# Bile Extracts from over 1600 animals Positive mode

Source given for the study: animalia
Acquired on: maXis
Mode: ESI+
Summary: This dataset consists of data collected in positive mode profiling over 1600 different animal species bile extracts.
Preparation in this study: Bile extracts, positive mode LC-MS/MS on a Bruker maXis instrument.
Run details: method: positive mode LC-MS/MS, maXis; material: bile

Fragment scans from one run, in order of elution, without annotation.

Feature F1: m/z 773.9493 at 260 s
> 310.1638:96
> 337.2516:255
> 338.2531:108
> 413.2954:82
> 430.2939:334
> 431.3118:80
> 462.2660:1000
> 463.2155:83
> 463.2665:409
> 464.2705:129
> 480.2761:451
> 481.2793:148
> 488.2909:140
> 498.2178:96
> 498.2907:256
> 538.2871:122
> 554.1894:84
> 554.2469:158

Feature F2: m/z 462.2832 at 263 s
> 143.0868:163
> 157.1032:213
> 159.1191:189
> 199.1486:370
> 209.1309:1000
> 211.1467:435
> 213.1637:236
> 223.1522:206
> 225.1611:221
> 227.1419:598
> 235.1455:235
> 253.1604:184
> 317.2235:545
> 333.2194:515
> 335.2328:770
> 353.2441:260
> 410.2625:215
> 428.2751:178

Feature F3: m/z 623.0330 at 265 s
> 287.9439:46
> 289.9443:62
> 331.9542:100
> 333.9502:46
> 351.9564:66
> 353.9562:55
> 393.9707:229
> 395.9678:53
> 413.9787:132
> 415.9683:114
> 455.9849:215
> 457.9835:69
> 475.9951:233
> 477.9899:411
> 540.0061:914
> 541.0121:151
> 558.0169:366
> 623.0319:1000

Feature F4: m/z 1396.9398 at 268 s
> 412.2841:35
> 430.2930:241
> 431.2966:68
> 448.3038:267
> 449.3075:75
> 464.3006:21
> 466.3142:1000
> 467.3177:273
> 468.3218:47
> 931.6270:201
> 932.6304:118
> 933.6350:37

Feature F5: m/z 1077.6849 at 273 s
> 227.1402:35
> 319.2419:52
> 337.2490:230
> 338.2542:58
> 412.2819:1000
> 413.2848:293
> 414.2324:47
> 414.2972:414
> 415.2994:104
> 430.2930:734
> 431.2932:179
> 432.3075:221
> 433.3137:76
> 448.3015:280
> 449.3028:92
> 450.3186:92
> 466.3157:354
> 467.3230:93

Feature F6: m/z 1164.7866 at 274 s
> 412.2829:157
> 413.2853:45
> 430.2928:297
> 431.2973:81
> 448.3036:303
> 449.3069:84
> 466.3142:1000
> 467.3174:294
> 468.3213:56
> 931.6265:547
> 932.6298:326
> 933.6337:112
> 934.6449:29

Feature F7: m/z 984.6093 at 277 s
> 319.2423:39
> 337.2505:184
> 338.2541:47
> 412.2827:1000
> 413.2864:282
> 414.2891:42
> 430.2924:739
> 431.2962:207
> 432.3018:35
> 448.3035:313
> 449.3068:89
> 466.3142:402
> 467.3185:114
> 468.3207:21
> 488.2989:25

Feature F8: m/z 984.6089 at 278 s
> 319.2412:42
> 337.2508:185
> 338.2549:50
> 412.2824:1000
> 413.2859:289
> 414.2890:47
> 430.2931:700
> 431.2974:214
> 432.2999:31
> 448.3038:301
> 449.3074:86
> 466.3142:376
> 467.3185:105
> 468.3220:20

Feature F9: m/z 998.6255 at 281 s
> 319.2426:41
> 337.2506:186
> 338.2559:56
> 412.2823:1000
> 413.2865:305
> 414.2908:53
> 430.2935:816
> 431.2948:224
> 432.3029:36
> 448.3040:338
> 449.3062:103
> 464.2812:266
> 465.2834:82
> 466.3145:427
> 467.3165:121
> 482.2950:33
> 488.2966:74
> 489.2976:20

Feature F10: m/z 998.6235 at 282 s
> 319.2422:32
> 337.2509:178
> 338.2568:35
> 412.2833:1000
> 413.2882:295
> 414.2960:51
> 430.2934:688
> 431.2964:202
> 432.2939:29
> 448.3040:302
> 449.3039:91
> 464.2814:647
> 465.2846:214
> 466.3145:328
> 467.3160:122
> 482.2920:66
> 488.2976:106
> 489.3020:28

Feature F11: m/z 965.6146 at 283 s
> 319.2404:39
> 337.2508:208
> 338.2538:54
> 412.2826:1000
> 413.2871:284
> 414.2958:108
> 415.3011:41
> 430.2935:601
> 431.2975:185
> 432.3102:46
> 448.3036:223
> 449.3111:74
> 464.2835:168
> 465.2858:50
> 466.3143:232
> 467.3185:75
> 488.2997:96
> 502.3139:88

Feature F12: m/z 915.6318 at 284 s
> 319.2395:47
> 337.2515:223
> 338.2547:55
> 412.2822:1000
> 413.2862:260
> 414.2963:92
> 430.2934:521
> 431.2991:158
> 432.3035:52
> 446.2875:23
> 448.3026:159
> 449.3051:34
> 466.3156:125
> 467.3196:26

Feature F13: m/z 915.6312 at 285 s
> 227.1427:22
> 319.2402:52
> 337.2509:229
> 338.2535:65
> 339.2641:22
> 412.2829:1000
> 413.2864:297
> 414.2975:298
> 415.3014:83
> 430.2918:546
> 431.2966:175
> 432.3072:87
> 448.3041:155
> 449.3048:56
> 450.3152:32
> 466.3145:147
> 467.3174:48
> 470.2824:35

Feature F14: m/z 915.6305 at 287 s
> 227.1424:25
> 319.2383:55
> 337.2503:240
> 338.2547:74
> 339.2579:26
> 412.2833:1000
> 413.2884:321
> 414.2975:294
> 415.3050:77
> 430.2941:519
> 431.2984:172
> 432.3058:68
> 448.3028:138
> 449.3058:34
> 450.3047:24
> 466.3159:114
> 467.3158:34

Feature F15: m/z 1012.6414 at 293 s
> 337.2500:202
> 338.2563:83
> 412.2841:105
> 426.2155:61
> 426.2995:1000
> 427.3012:339
> 428.3067:66
> 430.2959:83
> 444.3098:666
> 445.3118:176
> 462.3194:251
> 466.3165:47
> 480.3297:454
> 481.3341:111
> 488.3026:48
> 518.3220:54
> 571.2631:97
> 577.2735:73

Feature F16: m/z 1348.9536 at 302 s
> 414.2980:594
> 415.3015:174
> 416.3052:27
> 432.3086:1000
> 433.3121:298
> 434.3152:48
> 450.3194:846
> 451.3226:241
> 452.3260:39
> 899.6357:418
> 900.6388:270
> 901.6421:78

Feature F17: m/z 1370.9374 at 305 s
> 414.2986:119
> 415.3003:36
> 432.3100:173
> 433.3130:66
> 448.2996:24
> 450.3210:151
> 451.3214:43
> 466.3147:26
> 467.3151:21
> 470.2854:612
> 471.2893:209
> 472.3012:1000
> 473.3054:279
> 474.3098:58
> 899.6381:30
> 921.6204:76
> 922.6226:49
> 937.5801:32

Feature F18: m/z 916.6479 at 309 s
> 337.2507:32
> 339.2662:66
> 412.2827:138
> 413.2888:48
> 414.2980:1000
> 415.3018:290
> 416.3035:42
> 430.2926:78
> 431.2955:27
> 432.3078:265
> 433.3125:80
> 448.3021:25
> 450.3190:173
> 451.3220:54
> 466.3157:22
> 470.2845:53
> 472.3012:377

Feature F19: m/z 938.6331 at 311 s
> 413.3022:29
> 414.3007:143
> 415.3044:55
> 432.3112:33
> 470.2868:90
> 471.3037:57
> 472.3008:751
> 473.3093:217
> 474.3162:33
> 486.3130:51
> 487.2990:156
> 488.2971:1000
> 489.3120:882
> 490.3136:246
> 491.3146:54
> 494.2771:27
> 504.2531:51
> 506.2785:53

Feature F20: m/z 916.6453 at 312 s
> 321.2569:28
> 337.2505:46
> 339.2674:69
> 412.2842:197
> 413.2908:81
> 414.2980:1000
> 415.3014:296
> 416.3078:48
> 430.2934:130
> 431.3004:50
> 432.3090:308
> 433.3137:86
> 448.3040:37
> 450.3195:170
> 451.3218:48
> 466.3157:26
> 470.2868:59
> 472.3011:176

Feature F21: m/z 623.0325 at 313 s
> 287.9474:47
> 289.9431:86
> 331.9500:152
> 351.9505:80
> 373.9643:46
> 393.9695:229
> 413.9780:168
> 415.9743:146
> 455.9876:178
> 457.9881:81
> 475.9918:204
> 477.9905:347
> 478.9879:84
> 540.0063:1000
> 541.0079:147
> 558.0183:371
> 559.0223:56
> 623.0322:858

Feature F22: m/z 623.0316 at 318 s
> 289.9404:75
> 290.9260:53
> 331.9522:124
> 351.9562:83
> 353.9547:54
> 393.9669:192
> 395.9592:56
> 413.9769:136
> 415.9708:137
> 455.9848:145
> 457.9848:86
> 475.9942:193
> 477.9890:349
> 478.9885:56
> 540.0056:1000
> 541.0083:109
> 558.0175:342
> 623.0344:797

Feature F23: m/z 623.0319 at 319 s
> 287.9462:50
> 289.9417:90
> 291.9381:56
> 309.9540:50
> 331.9522:111
> 351.9571:90
> 373.9622:55
> 393.9708:208
> 413.9768:157
> 415.9723:118
> 455.9877:194
> 475.9937:207
> 477.9874:355
> 478.9893:66
> 540.0067:1000
> 541.0098:132
> 558.0186:354
> 623.0323:954

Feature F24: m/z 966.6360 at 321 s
> 339.2683:59
> 365.3134:26
> 383.3256:45
> 401.3347:30
> 412.2752:40
> 414.1786:22
> 414.3013:1000
> 415.3025:318
> 416.3008:44
> 430.2953:63
> 432.3067:315
> 433.3135:76
> 441.2960:23
> 441.3329:50
> 450.3221:128
> 451.3109:28
> 481.2959:23
> 561.2836:21

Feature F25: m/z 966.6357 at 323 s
> 339.2650:68
> 414.2212:71
> 414.2981:1000
> 415.3023:276
> 416.3058:52
> 430.2790:48
> 432.3053:245
> 433.3041:57
> 450.3211:106
> 451.3300:54
> 463.2911:64
> 464.2834:47
> 472.2948:73
> 481.2953:74
> 502.2986:64
> 503.3106:50
> 517.3129:148
> 518.3292:49

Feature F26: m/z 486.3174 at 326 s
> 107.0848:9
> 119.0874:16
> 171.1177:10
> 184.0762:19
> 199.1506:11
> 201.1610:9
> 213.1616:13
> 215.1781:11
> 255.2136:9
> 256.2149:13
> 321.2551:10
> 339.2696:11
> 413.2952:18
> 431.2132:10
> 465.2899:21
> 470.2894:9
> 471.2986:9
> 486.3173:1000

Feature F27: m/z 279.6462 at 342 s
> 104.1087:123
> 125.0000:292
> 136.9309:51
> 149.0064:81
> 154.9422:58
> 180.9598:47
> 181.0250:136
> 184.0732:1000
> 185.0761:73
> 190.9599:51
> 192.9581:46
> 198.9724:71
> 216.9808:171
> 224.1031:53
> 228.9755:79
> 240.0995:645
> 241.1043:56
> 258.0383:64

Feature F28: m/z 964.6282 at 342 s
> 146.9821:129
> 184.0727:224
> 337.2687:46
> 483.2469:429
> 484.2517:115
> 520.3406:48
> 542.3208:1000
> 543.3251:284
> 544.3311:83

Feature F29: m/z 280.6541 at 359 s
> 95.0866:53
> 104.0955:50
> 104.1108:107
> 121.1015:43
> 125.0010:238
> 149.0116:96
> 181.0255:196
> 184.0720:1000
> 185.0788:115
> 190.9611:104
> 198.9672:131
> 216.9772:361
> 224.1042:76
> 228.9779:95
> 240.0985:721
> 246.9868:48
> 254.9952:59
> 258.0371:97

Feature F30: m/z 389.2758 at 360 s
> 124.9997:63
> 184.0728:1000
> 185.0757:31
> 242.1665:25
> 250.1898:53
> 268.2031:38
> 282.2142:29
> 306.2170:21
> 324.2253:34
> 356.2541:22
> 369.2804:25

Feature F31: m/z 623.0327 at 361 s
> 184.0735:167
> 289.9425:80
> 331.9541:123
> 333.9463:76
> 351.9601:129
> 373.9633:79
> 393.9690:245
> 395.9629:71
> 413.9773:158
> 415.9774:164
> 455.9883:234
> 457.9836:94
> 475.9915:321
> 477.9869:441
> 540.0035:987
> 541.0076:167
> 558.0142:355
> 623.0349:1000

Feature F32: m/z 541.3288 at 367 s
> 104.1082:303
> 146.9820:146
> 184.0722:80
> 339.2872:116
> 483.2449:85
> 485.2624:1000
> 486.2603:67
> 504.3465:21

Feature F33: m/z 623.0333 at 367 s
> 184.0736:1000
> 185.0771:56
> 289.9449:87
> 331.9580:142
> 351.9544:67
> 393.9728:228
> 395.9745:51
> 413.9776:115
> 415.9679:159
> 455.9876:131
> 457.9670:57
> 475.9959:213
> 477.9942:378
> 478.9808:68
> 540.0041:905
> 541.0092:143
> 558.0178:312
> 623.0338:908

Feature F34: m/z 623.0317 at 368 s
> 125.9938:61
> 184.0743:711
> 287.9468:66
> 289.9395:58
> 329.9623:55
> 331.9525:126
> 351.9600:71
> 393.9727:222
> 413.9720:131
> 415.9706:109
> 455.9867:170
> 457.9776:86
> 475.9948:218
> 477.9897:290
> 540.0052:919
> 541.0059:157
> 558.0187:345
> 623.0338:1000

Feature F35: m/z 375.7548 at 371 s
> 125.0008:36
> 168.1386:140
> 184.0738:1000
> 185.0754:44
> 186.1482:36
> 194.1556:64
> 212.1615:21
> 237.1589:298
> 238.1602:29
> 255.1729:57
> 311.1874:23

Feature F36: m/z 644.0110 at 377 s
> 146.9620:81
> 153.0715:89
> 184.0744:1000
> 185.0741:83
> 325.0597:65
> 333.2379:75
> 341.3032:210
> 342.2888:118
> 349.1964:121
> 349.2336:95
> 351.2299:68
> 461.3027:214
> 461.3370:252
> 462.3312:97
> 463.3088:94
> 561.3293:70
> 585.3140:101
> 587.3493:82

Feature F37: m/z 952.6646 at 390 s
> 104.1073:266
> 146.9798:51
> 184.0721:65
> 341.3109:24
> 485.2604:60
> 486.2640:25
> 487.2785:433
> 488.2798:123
> 489.2686:23
> 542.3211:49
> 543.3275:28
> 544.3394:123
> 545.3294:32
> 546.1898:29
> 546.3504:1000
> 547.3530:305
> 548.3057:60
> 548.3494:73

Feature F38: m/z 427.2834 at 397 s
> 104.1019:54
> 111.0454:84
> 125.0029:55
> 145.0961:72
> 159.1043:55
> 173.0558:71
> 175.1424:57
> 182.1218:57
> 184.0753:1000
> 191.1445:53
> 195.1752:58
> 246.9858:63
> 279.2076:68
> 299.1717:56
> 337.2257:75
> 362.1552:56
> 393.2661:62
> 424.1455:59

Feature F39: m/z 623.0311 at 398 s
> 184.0745:134
> 289.9488:68
> 290.9283:63
> 331.9567:118
> 351.9591:69
> 393.9693:154
> 413.9772:105
> 415.9721:165
> 455.9860:198
> 457.9873:76
> 475.9944:216
> 477.9858:433
> 478.9880:71
> 539.9012:73
> 540.0070:1000
> 541.0103:117
> 558.0188:263
> 623.0280:841

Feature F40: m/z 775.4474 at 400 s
> 124.9984:21
> 159.0096:166
> 184.0720:1000
> 185.0736:41
> 237.1579:21
> 263.2024:20
> 313.1809:153
> 314.1715:27
> 399.2135:437
> 400.2187:108
> 760.5220:51
> 761.5149:25

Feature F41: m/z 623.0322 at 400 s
> 125.9941:63
> 184.0749:159
> 289.9476:71
> 331.9547:118
> 351.9581:89
> 353.9536:60
> 393.9664:235
> 413.9716:163
> 415.9742:141
> 455.9887:185
> 457.9722:63
> 475.9865:195
> 477.9878:437
> 478.9871:96
> 540.0071:1000
> 541.0040:128
> 558.0158:383
> 623.0326:944

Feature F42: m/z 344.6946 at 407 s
> 125.0012:99
> 163.0186:186
> 181.0372:59
> 184.0737:192
> 211.0665:85
> 212.0558:51
> 217.0725:130
> 229.0755:274
> 230.0621:46
> 235.0807:46
> 247.0835:1000
> 248.0859:126
> 249.0835:49
> 251.0783:51
> 252.0926:48
> 270.0903:54
> 283.2473:49
> 331.2244:54

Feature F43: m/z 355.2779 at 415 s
> 98.9906:42
> 133.1034:48
> 135.1125:42
> 137.0064:41
> 141.1340:44
> 169.1033:45
> 184.0733:142
> 303.1902:124
> 355.2816:1000

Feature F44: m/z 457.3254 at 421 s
> 121.0991:44
> 135.0932:44
> 137.0460:99
> 142.1241:50
> 184.0448:98
> 184.0715:481
> 185.0802:59
> 185.1285:48
> 198.9746:44
> 215.1451:44
> 242.0308:44
> 339.2872:56
> 410.2945:74
> 457.3244:1000

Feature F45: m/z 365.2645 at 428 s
> 109.1022:51
> 135.1131:61
> 184.0742:54
> 189.1608:60
> 209.1111:52
> 219.0911:50
> 239.0886:48
> 243.0893:54
> 287.1261:48
> 345.1875:49
> 363.2574:219
> 365.2620:1000

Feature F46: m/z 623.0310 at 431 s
> 184.0727:295
> 247.9308:70
> 269.9295:72
> 287.9556:77
> 289.9403:105
> 331.9560:120
> 393.9683:220
> 413.9756:113
> 415.9708:125
> 455.9887:161
> 457.9694:73
> 475.9911:215
> 477.9829:287
> 540.0015:1000
> 540.9977:131
> 558.0117:293
> 559.0261:65
> 623.0352:925

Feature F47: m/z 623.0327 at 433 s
> 184.0727:300
> 269.9377:64
> 287.9401:80
> 289.9401:67
> 331.9565:104
> 351.9574:71
> 393.9688:153
> 395.9609:64
> 413.9766:144
> 415.9721:161
> 455.9854:165
> 475.9951:271
> 477.9905:327
> 478.9852:106
> 540.0054:1000
> 541.0027:125
> 558.0192:320
> 623.0322:941

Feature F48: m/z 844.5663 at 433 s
> 146.9825:86
> 184.0733:745
> 185.0749:70
> 186.0784:42
> 529.2443:34
> 627.4507:32
> 659.4394:32
> 661.3447:31
> 661.5013:1000
> 662.5076:330
> 663.5120:160
> 665.3887:31
> 785.3895:112
> 785.4940:721
> 786.4954:258
> 787.3597:32
> 787.5050:59
> 844.5761:487

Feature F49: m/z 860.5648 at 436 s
> 146.9820:180
> 184.0721:419
> 337.2320:335
> 589.4062:406
> 590.4152:198
> 675.5150:1000
> 676.5165:402
> 677.4974:623
> 678.4947:225
> 713.4015:686
> 714.4000:255
> 772.4709:357
> 799.5112:610
> 800.5137:329
> 801.4886:796
> 802.4879:371
> 858.5784:393
> 860.5665:899

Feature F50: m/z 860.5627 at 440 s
> 146.9844:127
> 184.0725:1000
> 329.1086:95
> 337.2363:199
> 388.1919:130
> 589.3849:105
> 675.5176:326
> 676.5084:118
> 677.4932:194
> 678.5062:117
> 713.3989:184
> 772.4694:106
> 799.5110:163
> 800.5109:110
> 801.4969:372
> 802.4954:118
> 858.5894:146
> 860.5548:372

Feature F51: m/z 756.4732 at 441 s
> 146.9814:80
> 184.0729:1000
> 185.0758:35
> 267.1624:44
> 289.1402:29
> 421.2259:23
> 551.4242:22
> 573.4125:403
> 574.4109:127
> 575.3928:27
> 575.4240:50
> 697.4044:218
> 698.4102:98
> 699.4205:33
> 756.4802:120

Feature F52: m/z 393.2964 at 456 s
> 184.0731:97
> 327.2137:77
> 351.2473:154
> 391.2731:85
> 393.2947:1000

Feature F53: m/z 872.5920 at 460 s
> 146.9816:262
> 184.0719:1000
> 185.0880:66
> 327.2252:94
> 627.5328:63
> 689.5264:819
> 690.5364:310
> 691.5390:118
> 755.4733:69
> 810.5895:131
> 812.5524:68
> 813.4130:81
> 813.5212:400
> 814.4524:66
> 814.5248:227
> 815.4957:85
> 870.5174:66
> 872.5939:407

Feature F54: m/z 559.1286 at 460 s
> 169.0525:25
> 184.0760:88
> 223.0560:32
> 224.0678:26
> 225.0428:74
> 265.2765:35
> 300.0621:33
> 301.2108:28
> 339.2116:28
> 356.0518:31
> 357.0399:32
> 357.0728:35
> 387.0888:25
> 478.3082:27
> 559.1320:1000

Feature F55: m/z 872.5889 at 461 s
> 146.9805:168
> 184.0711:1000
> 185.0751:70
> 687.5090:62
> 689.4064:90
> 689.5329:782
> 690.4042:61
> 690.5323:214
> 691.5162:137
> 751.5142:55
> 810.5936:62
> 811.4892:58
> 811.6077:88
> 813.4005:53
> 813.5191:408
> 814.5393:260
> 815.4773:48
> 815.5299:125

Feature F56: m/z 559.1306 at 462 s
> 124.9978:33
> 184.0734:175
> 222.9820:37
> 224.0629:52
> 225.0408:106
> 503.3490:37
> 557.3571:36
> 559.1299:1000

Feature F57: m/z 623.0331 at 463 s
> 184.0702:124
> 292.9230:61
> 329.9593:70
> 331.9506:99
> 351.9594:113
> 391.9800:62
> 393.9718:235
> 395.9698:58
> 413.9761:204
> 415.9717:189
> 455.9895:202
> 475.9950:290
> 477.9924:388
> 539.9276:94
> 540.0080:1000
> 541.0078:159
> 558.0132:311
> 623.0314:912

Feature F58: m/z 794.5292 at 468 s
> 146.9796:46
> 184.0731:1000
> 185.0771:165
> 186.0768:62
> 605.5574:31
> 606.5469:23
> 611.4620:109
> 612.4678:37
> 735.4523:50
> 736.4640:24
> 794.5332:26

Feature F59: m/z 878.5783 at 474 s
> 146.9635:69
> 146.9834:350
> 184.0728:1000
> 185.0738:141
> 200.9534:58
> 206.0477:91
> 605.5601:160
> 606.5373:80
> 627.5319:356
> 628.5359:166
> 751.4644:250
> 751.5211:227
> 752.4438:80
> 752.5272:150
> 810.4711:69
> 810.6009:452
> 811.6009:275
> 812.5521:74

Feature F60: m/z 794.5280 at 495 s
> 146.9804:42
> 184.0733:1000
> 185.0752:101
> 186.0764:47
> 606.5566:24
> 611.4624:304
> 612.4674:125
> 613.4032:23
> 613.4772:112
> 614.4606:25
> 615.4988:23
> 735.4553:154
> 736.4597:67
> 737.4711:58
> 738.4794:24
> 794.5269:43

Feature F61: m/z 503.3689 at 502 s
> 184.8914:42
> 185.0690:51
> 252.8721:35
> 307.1826:42
> 387.2923:38
> 389.2498:42
> 429.3317:77
> 471.2781:57
> 471.3503:53
> 503.3719:1000

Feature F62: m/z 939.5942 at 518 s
> 146.9809:15
> 184.0733:20
> 216.9240:9
> 226.9530:9
> 305.9729:9
> 324.9981:8
> 506.3625:8
> 519.3602:7
> 627.5420:11
> 661.3995:15
> 662.4014:11
> 737.4757:11
> 810.5708:20
> 810.6194:19
> 811.5889:11
> 811.6240:12
> 937.5914:25
> 939.5977:1000

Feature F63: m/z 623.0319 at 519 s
> 168.0060:116
> 184.0755:89
> 270.9823:90
> 331.9538:144
> 336.9494:86
> 393.9730:263
> 395.9771:123
> 415.9289:85
> 415.9656:191
> 416.9704:87
> 455.9872:154
> 475.9877:192
> 477.9815:385
> 540.0039:963
> 541.0117:163
> 558.0189:307
> 559.0154:110
> 623.0316:1000

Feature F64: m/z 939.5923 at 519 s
> 135.0284:20
> 146.9840:63
> 184.0731:51
> 200.9495:40
> 216.9229:28
> 226.9487:29
> 305.9755:20
> 463.2121:19
> 472.3165:22
> 503.3744:20
> 505.3817:22
> 627.5280:20
> 751.5280:26
> 752.5222:21
> 810.5849:61
> 811.6017:29
> 937.5856:66
> 939.5986:1000

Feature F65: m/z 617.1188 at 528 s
> 200.9423:28
> 216.9205:57
> 224.0694:15
> 225.0445:23
> 226.0398:16
> 227.0474:25
> 276.8525:19
> 299.0746:17
> 301.0532:38
> 323.1781:19
> 355.0693:28
> 356.0569:15
> 475.3124:18
> 539.9946:19
> 557.9871:23
> 615.4543:17
> 615.5079:18
> 617.1215:1000

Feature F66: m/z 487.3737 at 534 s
> 158.9512:43
> 200.9420:26
> 216.9212:65
> 447.3459:77
> 455.2321:67
> 455.3441:1000
> 456.3510:314
> 457.3509:64
> 470.2723:36
> 485.3179:36
> 485.3673:149
> 487.3705:933

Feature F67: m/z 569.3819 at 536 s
> 158.9638:111
> 177.0366:50
> 184.8883:52
> 226.9505:328
> 294.9374:62
> 311.2935:76
> 362.9276:59
> 510.2742:97
> 511.2889:50
> 548.4312:48
> 566.6164:53
> 567.4462:124
> 569.3751:1000

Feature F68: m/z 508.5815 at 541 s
> 97.1028:12
> 135.0018:31
> 192.0573:11
> 224.2285:33
> 236.2335:100
> 237.2455:15
> 254.2467:23
> 255.2431:11
> 256.2433:20
> 256.3086:28
> 257.2983:12
> 284.3129:21
> 284.3338:24
> 397.2470:12
> 453.3216:19
> 508.5791:1000

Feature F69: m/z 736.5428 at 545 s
> 158.9604:103
> 164.0062:126
> 184.0734:1000
> 185.0700:70
> 200.9487:469
> 216.9232:85
> 226.9486:141
> 244.9784:71
> 270.9810:106
> 379.2596:75
> 454.2929:353
> 455.2897:198
> 464.9050:70
> 595.4753:176
> 597.4629:76
> 599.4963:87
> 733.5140:80
> 734.5305:156

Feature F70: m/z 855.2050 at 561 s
> 164.9226:18
> 184.0700:28
> 198.9486:18
> 200.9563:22
> 216.9239:34
> 218.9153:23
> 223.0673:20
> 226.9516:34
> 270.9838:38
> 354.2656:17
> 355.0752:21
> 359.0295:18
> 361.0305:23
> 378.9184:23
> 560.4903:37
> 666.4683:31
> 851.5533:18
> 855.2066:1000

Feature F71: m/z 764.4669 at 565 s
> 158.9645:1000
> 184.0788:252
> 185.0712:56
> 200.9431:44
> 216.9239:78
> 218.9166:59
> 226.9487:604
> 270.9893:50
> 476.2795:161
> 477.2523:63
> 477.2879:74
> 560.4460:99
> 560.5001:418
> 561.5044:167
> 581.4578:43
> 659.5289:59
> 760.5507:64
> 761.5591:112

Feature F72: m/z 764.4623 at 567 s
> 133.0996:72
> 146.9834:144
> 158.9659:846
> 184.0738:546
> 185.0760:99
> 200.9550:138
> 216.9164:104
> 218.9190:100
> 226.9510:1000
> 239.1296:72
> 476.2187:88
> 476.2589:266
> 477.2753:162
> 560.5035:231
> 561.4952:162
> 562.4782:83
> 581.4448:116
> 761.5443:135

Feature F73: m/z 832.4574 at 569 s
> 146.9842:68
> 158.9616:464
> 184.0686:115
> 200.9498:103
> 216.9268:142
> 218.9208:61
> 226.9534:1000
> 227.9434:65
> 294.9388:102
> 326.8868:55
> 352.8986:60
> 362.9193:61
> 362.9545:54
> 422.8897:95
> 476.2800:53
> 560.5009:162
> 561.4926:77
> 760.5491:110

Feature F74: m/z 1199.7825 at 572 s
> 200.9557:26
> 226.9491:162
> 270.9905:29
> 430.9135:32
> 488.8693:28
> 498.8926:57
> 533.4365:29
> 560.4790:55
> 624.8620:29
> 692.8315:39
> 725.5607:48
> 780.5773:26
> 810.5837:39
> 811.6066:33
> 858.5178:27
> 1197.7452:53
> 1199.7721:1000
